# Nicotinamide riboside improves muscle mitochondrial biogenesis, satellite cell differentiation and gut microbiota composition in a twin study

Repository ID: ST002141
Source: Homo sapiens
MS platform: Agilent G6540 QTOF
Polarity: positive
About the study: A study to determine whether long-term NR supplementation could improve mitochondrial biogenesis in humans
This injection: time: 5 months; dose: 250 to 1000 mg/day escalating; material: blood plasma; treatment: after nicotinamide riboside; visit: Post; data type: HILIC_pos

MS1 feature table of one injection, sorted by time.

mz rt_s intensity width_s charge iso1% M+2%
171.150 301 3.9e2 23 - - -
394.353 302 2.3e3 106 1 40 -
322.287 302 4.3e2 18 - - -
242.159 302 3.7e2 9 - - -
424.363 302 1.4e3 38 - - -
348.975 302 1.0e3 5 - - -
453.399 302 6.6e2 13 - - -
217.105 302 6.2e2 13 - - -
239.152 302 6.1e2 9 - - -
370.958 302 4.8e2 4 - - -
309.228 302 4.5e2 4 - - -
593.021 303 1.9e3 2 - - -
259.006 303 1.8e3 3 - - -
270.958 303 1.6e3 3 - - -
761.048 303 1.5e3 2 - - -
178.087 303 1.4e3 3 - - -
234.982 303 1.0e3 4 - - -
243.288 303 6.9e2 10 - - -
256.175 303 5.3e2 21 - - -
702.535 303 3.8e2 18 - - -
280.987 304 1.8e3 4 - - -
382.379 304 1.0e3 13 - - -
460.968 304 7.2e2 2 - - -
658.508 304 6.9e2 29 - - -
215.138 304 6.6e2 8 - - -
114.055 304 5.3e2 16 - - -
251.184 304 7.7e2 13 - - -
352.896 304 4.2e2 3 - - -
179.126 304 3.8e2 9 - - -
227.175 305 8.1e2 14 - - -
707.492 305 6.6e2 12 - - -
89.060 305 4.7e2 19 - - -
557.448 305 4.2e2 12 - - -
237.233 305 4.1e2 13 - - -
241.155 305 1.3e3 18 - - -
158.067 305 7.3e2 4 - - -
180.049 306 1.4e3 5 - - -
540.447 306 9.5e2 45 - - -
295.213 306 7.9e2 18 - - -
226.159 307 9.5e2 7 - - -
193.143 307 7.4e2 10 - - -
337.143 307 6.1e2 3 - - -
378.324 307 4.5e2 4 - - -
923.018 307 4.4e2 12 - - -
140.069 307 1.7e3 5 - - -
55.054 307 1.4e3 2 - - -
359.125 307 1.2e3 5 - - -
225.133 307 6.8e2 7 - - -
199.132 307 5.7e2 11 - - -
131.081 308 5.7e2 4 - - -
59.060 308 4.3e2 18 - - -
158.964 309 2.2e3 7 - - -
296.011 309 1.9e3 3 - - -
60.080 309 1.2e3 3 - - -
228.023 309 8.8e2 3 - - -
103.039 309 6.7e2 2 - - -
599.236 309 5.5e2 3 - - -
172.109 309 4.4e2 6 - - -
288.087 309 4.2e2 6 - - -
154.027 309 1.5e3 3 - - -
217.992 309 6.6e2 4 - - -
157.134 309 4.1e2 17 - - -
136.112 309 3.9e2 7 - - -
541.450 309 3.8e2 6 - - -
160.108 310 1.2e3 4 - - -
174.124 310 6.8e2 20 - - -
679.513 310 5.6e2 15 - - -
289.293 310 4.4e2 7 - - -
208.136 310 4.1e2 7 - - -
496.420 310 1.2e3 60 - - -
195.185 310 5.6e2 15 - - -
923.008 310 4.4e2 26 - - -
708.494 310 4.1e2 9 - - -
408.368 311 1.5e3 73 - - -
350.326 311 1.4e3 97 - - -
146.081 311 1.3e3 4 - - -
294.938 311 7.7e2 5 - - -
428.383 311 4.1e2 15 - - -
218.919 311 3.8e2 10 - - -
391.285 312 9.2e2 21 - - -
119.016 312 8.3e2 4 - - -
663.455 312 7.0e2 8 - - -
129.102 312 6.8e2 18 - - -
664.455 312 4.8e2 8 - - -
212.173 312 3.7e2 8 - - -
234.222 312 3.7e2 4 - - -
239.149 312 1.0e3 11 - - -
210.160 312 5.8e2 17 - - -
707.493 312 5.4e2 7 - - -
204.134 312 4.3e2 13 - - -
244.191 312 3.9e2 6 - - -
141.070 312 3.7e2 6 - - -
435.321 313 7.3e2 7 - - -
114.055 313 7.2e2 24 - - -
215.138 313 6.1e2 13 - - -
450.319 313 5.6e2 10 - - -
497.423 313 5.5e2 13 - - -
309.225 313 6.9e2 12 - - -
266.222 313 4.7e2 28 - - -
383.391 313 4.0e2 5 - - -
242.224 313 3.8e2 15 - - -
168.123 314 9.8e2 11 - - -
142.097 314 8.3e2 7 - - -
209.135 314 6.2e2 4 - - -
436.334 314 3.9e2 8 - - -
212.146 315 9.8e2 34 - - -
614.484 315 9.2e2 38 - - -
213.196 315 4.1e2 5 - - -
559.515 315 4.0e2 7 - - -
334.139 316 4.3e2 5 - - -
288.290 316 1.4e3 19 - - -
395.355 316 8.1e2 13 - - -
450.324 316 5.4e2 4 - - -
156.949 316 4.6e2 4 - - -
644.493 316 4.6e2 26 - - -
220.030 316 4.1e2 4 - - -
265.118 316 3.9e2 13 - - -
237.170 317 7.0e2 32 - - -
193.145 317 5.9e2 10 - - -
282.280 317 5.2e2 6 - - -
157.170 317 3.7e2 8 - - -
140.068 318 1.4e3 21 - - -
513.420 318 5.8e2 4 - - -
559.523 318 4.7e2 8 - - -
394.167 318 4.7e2 6 - - -
469.393 318 4.4e2 24 - - -
276.196 318 4.0e2 15 - - -
414.269 318 1.2e3 3 - - -
225.132 318 5.2e2 9 - - -
193.141 319 6.4e2 20 - - -
528.199 319 6.0e2 7 - - -
156.114 319 4.3e2 8 - - -
557.445 319 3.9e2 12 - - -
416.148 320 1.2e3 9 - - -
432.121 320 5.5e2 6 - - -
429.056 320 5.0e2 15 - - -
358.308 320 4.0e2 6 - - -
153.138 320 3.7e2 8 - - -
416.144 320 1.6e3 9 1 30 -
452.394 320 1.5e3 106 - - -
380.336 320 1.2e3 9 - - -
147.045 320 9.7e2 4 - - -
119.049 320 9.5e2 3 - - -
472.170 320 5.1e2 12 - - -
209.138 320 5.1e2 12 - - -
474.184 320 4.7e2 5 - - -
432.159 320 4.5e2 14 - - -
125.071 320 3.7e2 7 - - -
359.124 321 2.1e3 14 1 29 -
599.234 321 9.2e2 6 1 47 -
237.231 321 7.7e2 4 - - -
114.064 321 4.6e2 13 - - -
267.176 321 4.2e2 7 - - -
146.091 321 3.9e2 4 - - -
105.042 322 1.5e3 15 - - -
468.389 322 1.4e3 140 - - -
322.284 322 5.8e2 20 - - -
289.071 322 4.4e2 12 - - -
309.222 322 4.1e2 8 - - -
435.318 322 3.7e2 6 - - -
284.909 322 3.7e2 4 - - -
413.266 323 2.0e3 21 - - -
276.144 323 1.4e3 2 - - -
431.163 323 8.6e2 17 - - -
163.059 323 6.0e2 13 - - -
288.087 323 5.5e2 13 - - -
211.069 323 5.3e2 4 - - -
686.439 323 5.3e2 20 - - -
281.196 323 3.7e2 7 - - -
272.234 323 6.8e2 3 - - -
157.097 323 6.5e2 2 - - -
584.470 323 6.1e2 6 - - -
528.195 323 4.9e2 6 - - -
334.138 323 4.9e2 14 - - -
145.075 323 4.8e2 18 - - -
128.081 323 3.6e2 20 - - -
132.102 324 1.4e3 51 - - -
239.151 324 6.1e2 6 - - -
196.126 324 5.5e2 8 - - -
265.117 324 5.2e2 3 - - -
378.330 324 4.9e2 6 - - -
148.096 324 4.4e2 8 - - -
156.948 324 4.3e2 5 - - -
134.966 324 4.1e2 18 - - -
560.520 324 3.6e2 4 - - -
80.948 324 1.4e3 13 - - -
386.124 324 1.0e3 12 - - -
136.048 324 4.1e2 5 - - -
144.102 325 1.7e3 4 - - -
406.329 325 1.2e3 21 - - -
199.127 325 8.1e2 18 - - -
138.056 325 6.3e2 7 - - -
377.318 325 6.1e2 10 - - -
156.114 325 5.5e2 9 - - -
183.113 325 4.7e2 3 - - -
384.346 325 3.8e2 26 - - -
376.305 326 7.7e2 16 - - -
189.122 326 6.1e2 2 - - -
685.434 326 1.1e3 21 - - -
138.059 326 1.0e3 12 - - -
